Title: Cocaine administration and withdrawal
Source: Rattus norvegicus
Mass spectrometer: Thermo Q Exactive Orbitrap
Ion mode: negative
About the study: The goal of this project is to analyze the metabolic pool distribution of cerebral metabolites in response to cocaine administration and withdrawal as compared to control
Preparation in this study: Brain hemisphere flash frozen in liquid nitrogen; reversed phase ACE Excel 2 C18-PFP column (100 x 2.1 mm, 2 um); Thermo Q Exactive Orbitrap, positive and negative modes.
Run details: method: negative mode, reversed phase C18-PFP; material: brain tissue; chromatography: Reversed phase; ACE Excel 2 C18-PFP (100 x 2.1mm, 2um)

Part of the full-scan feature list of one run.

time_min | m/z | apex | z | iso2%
5.06 | 221.2 | 1.9e6 | 1 | -
5.07 | 269.2 | 2.4e5 | 1 | -
5.07 | 197.2 | 1.5e5 | 1 | -
5.07 | 255.2 | 1.2e5 | 1 | -
5.08 | 277.1 | 5.5e5 | 1 | 3
5.08 | 327.3 | 5.9e4 | 1 | -
5.10 | 249.2 | 2.2e5 | 1 | -
5.11 | 315.3 | 5.7e4 | 1 | -
5.12 | 271.2 | 5.8e5 | 1 | 4
5.12 | 241.2 | 1.8e5 | 1 | -
5.13 | 659.3 | 1.9e5 | 1 | -
5.13 | 681.3 | 6.3e4 | 1 | -
5.13 | 317.2 | 2.3e5 | 1 | -
5.13 | 295.3 | 1.5e5 | 1 | -
5.14 | 635.3 | 7.4e5 | 1 | 7
5.14 | 657.2 | 1.9e5 | 1 | -
5.15 | 267.2 | 5.3e4 | - | -
5.15 | 457.3 | 4.6e4 | 1 | 16
5.16 | 223.2 | 2.1e6 | 1 | 2
5.16 | 391.4 | 1.5e5 | 1 | 8
5.17 | 247.2 | 1.0e7 | 1 | 2
5.17 | 363.3 | 1.1e6 | 1 | 9
5.17 | 211.2 | 2.4e5 | 1 | -
5.17 | 292.9 | 1.4e5 | 1 | -
5.17 | 428.9 | 6.2e4 | 1 | 20
5.17 | 199.2 | 1.3e6 | 1 | 2
5.18 | 297.3 | 5.2e5 | 1 | -
5.18 | 661.3 | 4.9e5 | 1 | 12
5.18 | 683.3 | 1.7e5 | 1 | 14
5.18 | 330.3 | 8.1e4 | - | -
5.19 | 265.3 | 9.3e4 | - | -
5.19 | 285.3 | 7.6e4 | - | -
5.19 | 445.2 | 6.5e4 | 1 | 17
5.20 | 397.2 | 8.8e4 | - | -
5.21 | 354.8 | 7.5e4 | 1 | -
5.22 | 281.3 | 2.7e5 | - | -
5.22 | 265.2 | 7.3e4 | 1 | -
5.22 | 261.2 | 5.1e4 | - | -
5.22 | 399.2 | 4.9e4 | - | -
5.22 | 357.0 | 4.9e4 | - | -
5.23 | 225.2 | 6.5e6 | 1 | 2
5.23 | 286.2 | 6.6e4 | - | -
5.23 | 297.3 | 5.2e5 | 1 | -
5.23 | 474.7 | 9.2e4 | 1 | -
5.23 | 501.2 | 8.2e4 | 1 | -
5.23 | 663.2 | 4.1e4 | 1 | -
5.24 | 249.2 | 1.5e7 | 1 | 2
5.24 | 498.8 | 3.3e5 | 1 | -
5.24 | 294.9 | 1.6e5 | - | -
5.24 | 273.1 | 9.5e4 | 1 | -
5.24 | 462.5 | 8.6e4 | 1 | -
5.24 | 282.3 | 6.2e4 | - | -
5.24 | 439.3 | 5.6e4 | 1 | -
5.24 | 441.3 | 5.4e4 | - | -
5.24 | 213.2 | 1.3e7 | 1 | 1
5.24 | 427.1 | 2.3e5 | 1 | -
5.24 | 258.9 | 8.6e4 | 1 | -
5.24 | 237.2 | 6.2e4 | - | -
5.24 | 591.2 | 4.3e4 | - | -
5.25 | 299.3 | 1.7e6 | 1 | 3
5.25 | 355.1 | 8.2e4 | - | -
5.25 | 426.5 | 7.2e4 | - | -
5.26 | 233.2 | 5.1e4 | 1 | -
5.26 | 385.3 | 4.2e4 | 1 | -
5.26 | 398.9 | 1.5e5 | 1 | 7
5.26 | 887.8 | 4.7e4 | - | -
5.27 | 275.2 | 2.8e6 | 1 | -
5.27 | 847.4 | 7.1e4 | - | -
5.27 | 263.3 | 5.9e4 | 1 | -
5.28 | 311.2 | 5.2e5 | 1 | 7
5.28 | 251.3 | 3.1e6 | 1 | -
5.28 | 239.2 | 1.2e6 | 1 | -
5.28 | 886.6 | 6.6e4 | - | -
5.28 | 395.1 | 4.4e4 | 1 | -
5.29 | 617.3 | 5.6e5 | 1 | -
5.29 | 291.3 | 6.1e4 | - | -
5.30 | 254.4 | 2.3e6 | - | -
5.30 | 593.3 | 5.4e5 | 1 | -
5.31 | 227.2 | 1.1e7 | 1 | 2
5.31 | 888.2 | 6.2e4 | - | -
5.31 | 273.0 | 6.2e4 | - | -
5.31 | 569.3 | 2.9e5 | 1 | 10
5.31 | 385.1 | 5.2e4 | - | -
5.31 | 625.4 | 5.1e4 | - | -
5.31 | 528.7 | 5.0e4 | - | -
5.32 | 301.2 | 2.3e7 | 1 | 3
5.32 | 277.3 | 1.7e7 | 1 | 2
5.32 | 554.8 | 3.9e5 | 1 | -
5.32 | 579.9 | 3.4e5 | - | -
5.32 | 322.9 | 1.9e5 | - | -
5.32 | 346.5 | 1.2e5 | - | -
5.32 | 604.9 | 7.5e4 | 1 | -
5.33 | 265.3 | 1.8e5 | 1 | -
5.33 | 900.7 | 6.3e4 | - | -
5.33 | 530.8 | 7.0e5 | - | -
5.33 | 325.2 | 6.2e5 | 1 | -
5.33 | 599.3 | 6.4e4 | 1 | -
5.33 | 900.2 | 5.5e4 | - | -
5.33 | 338.3 | 4.3e4 | - | -
5.33 | 519.2 | 4.1e4 | - | -
5.34 | 253.2 | 9.1e7 | 1 | 2
5.34 | 508.0 | 2.6e6 | 1 | 3
5.34 | 298.9 | 7.8e5 | - | -
5.34 | 324.3 | 2.1e5 | - | -
5.34 | 365.6 | 1.1e5 | - | -
5.34 | 351.0 | 9.7e4 | 1 | -
5.34 | 585.1 | 6.7e4 | 1 | -
5.34 | 293.1 | 6.6e4 | - | -
5.34 | 285.5 | 4.9e4 | - | -
5.34 | 527.5 | 4.4e4 | - | -
5.34 | 359.3 | 4.4e4 | - | -
5.35 | 619.3 | 1.0e6 | 1 | 5
5.35 | 495.0 | 3.1e5 | - | -
5.35 | 495.9 | 1.7e5 | - | -
5.35 | 494.3 | 1.4e5 | - | -
5.35 | 877.3 | 8.0e4 | 1 | -
5.35 | 559.5 | 4.6e4 | 1 | -
5.35 | 241.3 | 3.4e6 | 1 | 3
5.35 | 595.3 | 1.5e6 | 1 | -
5.35 | 660.7 | 4.3e4 | - | -
5.35 | 235.2 | 4.3e4 | - | -
5.36 | 834.3 | 1.1e5 | 1 | -
5.36 | 846.2 | 5.0e4 | - | -
5.36 | 287.0 | 4.9e4 | - | -
5.37 | 874.3 | 1.9e5 | - | -
5.37 | 833.4 | 6.2e4 | - | -
5.37 | 832.5 | 6.2e4 | - | -
5.37 | 327.3 | 2.7e6 | 1 | -
5.37 | 482.2 | 2.1e5 | - | -
5.37 | 520.8 | 1.3e5 | - | -
5.37 | 631.9 | 8.5e4 | - | -
5.37 | 847.2 | 7.9e4 | - | -
5.37 | 532.7 | 5.6e4 | 1 | -
5.38 | 303.2 | 2.7e7 | 1 | 3
5.38 | 582.8 | 1.8e6 | - | -
5.38 | 606.8 | 1.3e6 | - | -
5.38 | 481.4 | 8.6e5 | 1 | -
5.38 | 348.6 | 1.4e5 | - | -
5.38 | 631.4 | 9.8e4 | - | -
5.38 | 858.7 | 6.5e4 | - | -
5.38 | 662.4 | 5.8e4 | - | -
5.38 | 386.7 | 5.6e4 | - | -
5.38 | 544.5 | 5.5e4 | - | -
5.38 | 519.8 | 5.0e4 | - | -
5.38 | 499.3 | 4.4e4 | - | -
5.38 | 377.1 | 4.4e4 | - | -
5.38 | 636.9 | 4.2e4 | - | -
5.39 | 279.3 | 4.7e7 | 1 | 3
5.39 | 558.9 | 3.0e6 | 1 | -
5.39 | 324.8 | 4.6e5 | 1 | -
5.39 | 558.2 | 4.0e5 | - | -
5.39 | 339.2 | 4.0e5 | 1 | 10
5.39 | 638.2 | 1.8e5 | 1 | -
5.39 | 585.0 | 1.1e5 | - | -
5.39 | 635.0 | 9.3e4 | 1 | -
5.39 | 349.1 | 7.3e4 | - | -
5.39 | 546.9 | 2.2e5 | 1 | -
5.39 | 291.3 | 9.1e4 | 1 | -
5.40 | 267.3 | 5.7e6 | 1 | 3
5.40 | 609.1 | 1.1e5 | - | -
5.40 | 312.8 | 8.0e4 | - | -
5.40 | 759.6 | 5.3e4 | - | -
5.40 | 633.7 | 4.6e4 | - | -
5.41 | 329.3 | 1.2e7 | 1 | -
5.41 | 658.4 | 1.0e5 | - | -
5.41 | 887.2 | 9.4e4 | 1 | -
5.41 | 221.2 | 8.0e4 | - | -
5.41 | 571.2 | 5.5e4 | - | -
5.41 | 381.2 | 4.6e4 | - | -
5.41 | 351.2 | 1.9e5 | 1 | -
5.41 | 659.8 | 8.6e4 | - | -
5.41 | 645.6 | 7.9e4 | - | -
5.41 | 859.6 | 4.7e4 | - | -
5.42 | 876.3 | 9.1e4 | - | -
5.42 | 862.3 | 6.9e4 | 1 | -
5.42 | 305.3 | 8.3e6 | 1 | 3
5.42 | 522.2 | 3.3e5 | - | -
5.42 | 523.3 | 1.9e5 | 1 | -
5.42 | 315.0 | 6.9e4 | - | -
5.42 | 607.0 | 6.6e4 | - | -
5.42 | 347.3 | 5.0e4 | - | -
5.43 | 255.3 | 8.4e7 | 1 | 2
5.43 | 511.0 | 1.2e7 | 1 | 5
5.43 | 510.2 | 2.7e6 | - | -
5.43 | 560.8 | 8.8e5 | - | -
5.43 | 597.4 | 1.7e5 | - | -
5.43 | 885.3 | 6.4e4 | 1 | -
5.43 | 889.1 | 5.8e4 | - | -
5.43 | 701.4 | 5.5e4 | - | -
5.43 | 916.2 | 4.6e4 | - | -
5.44 | 301.0 | 9.6e5 | 1 | -
5.44 | 561.2 | 4.3e5 | - | -
5.44 | 587.2 | 8.3e4 | - | -
5.44 | 447.3 | 8.2e4 | - | -
5.44 | 517.6 | 6.7e4 | - | -
5.44 | 884.1 | 5.7e4 | - | -
5.44 | 782.5 | 5.0e4 | - | -
5.44 | 882.4 | 4.7e4 | - | -
5.44 | 753.5 | 4.4e4 | - | -
5.44 | 445.5 | 1.2e5 | - | -
5.44 | 902.5 | 8.5e4 | - | -
5.44 | 632.7 | 7.2e4 | - | -
5.45 | 473.4 | 2.3e6 | 1 | 7
5.45 | 537.0 | 8.2e5 | 1 | -
5.45 | 293.3 | 2.1e5 | - | -
5.45 | 300.4 | 5.3e4 | - | -
5.46 | 563.0 | 9.9e6 | 1 | 17
5.46 | 267.4 | 2.0e5 | - | -
5.46 | 887.9 | 8.8e4 | - | -
5.46 | 379.1 | 8.6e4 | - | -
5.46 | 586.6 | 7.7e4 | - | -
5.46 | 495.6 | 4.3e4 | - | -
5.46 | 759.8 | 4.1e4 | - | -
5.46 | 281.3 | 1.0e8 | 1 | 2
5.46 | 562.1 | 2.3e6 | - | -
5.46 | 326.9 | 1.3e6 | 1 | -
5.46 | 498.4 | 2.1e5 | 1 | -
5.46 | 875.3 | 1.7e5 | - | -
5.46 | 365.1 | 1.4e5 | 1 | -
5.46 | 613.1 | 1.4e5 | - | -
5.46 | 612.3 | 9.7e4 | - | -
5.46 | 559.2 | 8.3e4 | - | -
5.46 | 663.7 | 7.5e4 | - | -
5.46 | 627.1 | 7.0e4 | 1 | -
5.46 | 684.9 | 6.9e4 | - | -
5.46 | 690.9 | 6.5e4 | - | -
5.46 | 585.3 | 6.4e4 | - | -
5.46 | 634.7 | 4.9e4 | - | -
5.46 | 798.9 | 4.7e4 | - | -
5.46 | 683.3 | 4.1e4 | - | -
5.47 | 562.9 | 1.6e7 | 1 | 10
5.47 | 640.4 | 1.4e5 | 1 | -
5.47 | 833.7 | 1.2e5 | - | -
5.47 | 614.1 | 1.0e5 | - | -
5.47 | 585.7 | 1.0e5 | - | -
5.47 | 314.1 | 9.5e4 | - | -
5.47 | 620.8 | 6.2e4 | - | -
5.47 | 929.6 | 4.9e4 | - | -
5.47 | 669.3 | 4.3e4 | - | -
5.48 | 633.7 | 5.0e4 | - | -
5.48 | 550.5 | 1.5e5 | - | -
5.48 | 552.1 | 6.9e4 | - | -
5.48 | 903.3 | 4.6e4 | - | -
5.49 | 331.3 | 2.9e6 | 1 | 6
5.49 | 248.2 | 2.1e5 | - | -
5.49 | 271.3 | 1.1e5 | - | -
5.49 | 849.3 | 6.6e4 | - | -
5.49 | 900.0 | 5.5e4 | - | -
5.49 | 859.4 | 5.3e4 | - | -
5.49 | 662.8 | 4.9e4 | - | -
5.50 | 302.6 | 6.7e4 | - | -
5.50 | 858.5 | 4.8e4 | - | -
5.50 | 914.2 | 4.5e4 | - | -
5.50 | 205.2 | 9.5e5 | 1 | 2
5.51 | 450.3 | 2.0e5 | 1 | -
5.51 | 887.3 | 1.2e5 | - | -
5.51 | 319.4 | 5.4e4 | 1 | -
5.52 | 269.3 | 4.2e6 | 1 | -
5.52 | 307.3 | 7.9e5 | 1 | -
5.52 | 476.4 | 6.7e4 | - | -
5.52 | 877.2 | 5.6e4 | - | -
5.52 | 315.0 | 5.6e4 | 1 | -
5.52 | 832.6 | 8.8e4 | - | -
5.52 | 850.3 | 4.3e4 | - | -
5.53 | 861.3 | 8.0e4 | - | -
5.53 | 890.2 | 4.7e4 | - | -
5.54 | 887.0 | 1.4e5 | - | -
5.54 | 357.3 | 1.0e5 | 1 | -
5.55 | 295.3 | 7.0e5 | 1 | 4
5.55 | 500.3 | 1.7e5 | 1 | 7
5.55 | 889.2 | 6.1e4 | - | -
5.56 | 847.4 | 1.1e5 | - | -
5.57 | 476.3 | 3.7e5 | 1 | 8
5.57 | 648.7 | 1.4e5 | - | -
5.57 | 872.4 | 5.9e4 | - | -
5.57 | 409.3 | 4.7e4 | 1 | 22
5.58 | 318.6 | 2.1e7 | 1 | 2
5.58 | 636.7 | 2.2e5 | - | -
5.58 | 860.4 | 1.1e5 | - | -
5.58 | 346.4 | 7.3e4 | - | -
5.58 | 351.3 | 5.4e4 | - | -
5.58 | 901.2 | 5.1e4 | - | -
5.58 | 317.6 | 4.6e6 | - | -
5.58 | 637.4 | 1.0e6 | 1 | -
5.58 | 364.3 | 2.9e5 | 1 | -
5.58 | 635.8 | 2.1e5 | - | -
5.58 | 884.3 | 5.4e4 | - | -
5.59 | 602.2 | 2.6e5 | 1 | -
5.60 | 601.3 | 1.4e5 | - | -
5.60 | 831.6 | 8.5e4 | - | -
5.60 | 616.0 | 8.3e4 | - | -
5.60 | 367.1 | 5.7e4 | 1 | -
5.60 | 931.6 | 5.4e4 | 1 | -
5.60 | 825.6 | 5.3e4 | 1 | -
5.60 | 283.3 | 3.9e7 | 1 | 3
5.60 | 566.9 | 3.4e6 | 1 | 6
5.60 | 328.9 | 2.9e5 | 1 | -
5.60 | 615.1 | 8.3e4 | - | -
5.60 | 760.6 | 5.4e4 | 1 | -
5.60 | 930.6 | 5.3e4 | - | -
5.61 | 565.8 | 3.4e5 | - | -
5.61 | 730.2 | 4.2e4 | 1 | -
5.62 | 632.7 | 8.2e4 | - | -
5.63 | 886.5 | 7.2e4 | - | -
5.64 | 875.3 | 1.4e5 | - | -
5.65 | 309.3 | 6.3e5 | 1 | -
5.65 | 644.7 | 4.9e4 | - | -
5.65 | 478.3 | 1.6e5 | 1 | -
5.65 | 363.3 | 5.8e4 | 1 | -
5.66 | 345.3 | 2.3e5 | - | -
5.67 | 568.0 | 6.2e4 | 1 | -
5.67 | 452.4 | 5.9e4 | 1 | -
5.72 | 478.4 | 7.3e5 | 1 | 6
5.72 | 297.3 | 2.6e5 | 1 | 20
5.72 | 561.8 | 5.5e4 | 1 | 14
5.73 | 617.9 | 6.0e4 | 1 | -
5.73 | 695.4 | 4.8e4 | 1 | 16
5.74 | 646.7 | 5.6e5 | - | -
5.74 | 604.2 | 6.3e4 | 1 | -
5.75 | 459.4 | 6.2e4 | 1 | -
5.76 | 594.2 | 7.9e4 | 1 | -
5.76 | 580.1 | 7.5e4 | 1 | 9
5.76 | 406.9 | 4.3e4 | 1 | -
5.77 | 389.2 | 4.1e5 | 1 | 7
5.77 | 301.3 | 1.2e5 | 1 | -
5.77 | 594.0 | 7.3e4 | 1 | -
5.77 | 884.2 | 4.8e4 | - | -
5.81 | 277.3 | 3.2e5 | 1 | -
5.81 | 394.6 | 1.5e5 | 1 | -
5.81 | 365.2 | 1.3e5 | 1 | -
5.81 | 350.8 | 1.2e5 | - | -
5.82 | 351.1 | 1.0e5 | 1 | -
5.82 | 259.3 | 8.7e4 | 1 | 5
5.84 | 876.3 | 1.1e5 | - | -
5.85 | 647.7 | 2.6e5 | - | -
5.85 | 918.0 | 5.0e4 | - | -
5.85 | 400.8 | 4.1e4 | 1 | -
5.87 | 357.0 | 4.5e4 | 1 | -
5.87 | 311.3 | 1.1e6 | 1 | 3
5.88 | 253.3 | 2.7e5 | 1 | -
5.88 | 326.9 | 8.4e4 | - | -
5.89 | 370.9 | 8.6e4 | 1 | 13
5.89 | 327.2 | 6.8e4 | 1 | 22
5.90 | 659.6 | 5.4e4 | - | -
5.92 | 445.4 | 1.2e5 | - | -
5.92 | 862.3 | 7.4e4 | - | -
5.92 | 559.5 | 6.5e4 | - | -
5.93 | 415.2 | 5.5e4 | 1 | -
5.93 | 480.4 | 3.9e5 | 1 | 6
5.93 | 887.2 | 1.5e5 | - | -
5.93 | 279.3 | 4.3e4 | - | -
5.95 | 367.4 | 6.6e4 | - | -
5.96 | 965.0 | 6.2e4 | 1 | -
5.96 | 391.2 | 4.0e5 | 1 | 9
5.96 | 303.3 | 3.6e5 | 1 | -
5.96 | 285.3 | 3.2e5 | 1 | 3
5.96 | 420.7 | 1.5e5 | 1 | -
5.96 | 409.1 | 7.4e4 | 1 | -
5.96 | 317.3 | 5.5e4 | 1 | 8
5.97 | 965.6 | 5.9e4 | - | -
5.97 | 848.2 | 2.0e5 | - | -
5.97 | 645.9 | 1.5e5 | - | -
5.99 | 355.4 | 4.9e4 | 1 | 15
6.00 | 596.0 | 1.1e5 | 1 | 8
6.00 | 397.2 | 1.0e5 | - | -
6.00 | 582.2 | 9.9e4 | 1 | 9
6.00 | 759.6 | 4.4e4 | - | -
6.00 | 279.3 | 6.0e5 | 1 | -
6.00 | 396.8 | 2.4e5 | 1 | 5
6.01 | 352.9 | 2.2e5 | 1 | -
6.02 | 396.5 | 1.1e5 | - | -
6.02 | 888.2 | 9.6e4 | - | -
6.02 | 847.2 | 8.8e4 | - | -
6.02 | 810.6 | 5.9e4 | - | -
6.02 | 836.3 | 5.4e4 | - | -
6.02 | 979.1 | 5.3e4 | 1 | 23
6.03 | 833.6 | 8.0e4 | - | -
6.04 | 849.3 | 9.1e4 | - | -
6.05 | 918.0 | 5.2e4 | - | -
6.06 | 417.3 | 1.0e5 | 1 | 7
6.06 | 446.5 | 9.0e4 | 1 | -
6.06 | 403.3 | 4.8e4 | - | -
6.09 | 808.5 | 1.2e5 | 1 | -
6.12 | 886.5 | 7.0e4 | - | -
6.12 | 834.3 | 2.8e5 | - | -
6.12 | 874.3 | 2.0e5 | - | -
6.12 | 409.4 | 1.6e5 | 1 | 9
6.12 | 717.6 | 4.1e4 | - | -
6.14 | 925.1 | 7.4e4 | 1 | -
6.15 | 305.3 | 4.5e4 | 1 | -
6.16 | 902.3 | 5.7e4 | - | -
6.18 | 835.3 | 1.5e5 | - | -
6.18 | 873.3 | 3.0e5 | - | -
6.18 | 847.0 | 4.9e4 | - | -
6.18 | 863.4 | 4.7e4 | - | -
6.19 | 886.3 | 4.3e4 | - | -
6.22 | 281.3 | 6.4e4 | 1 | -
6.23 | 872.7 | 8.9e4 | - | -
6.24 | 895.1 | 5.3e4 | - | -
6.27 | 400.9 | 4.7e4 | 1 | -
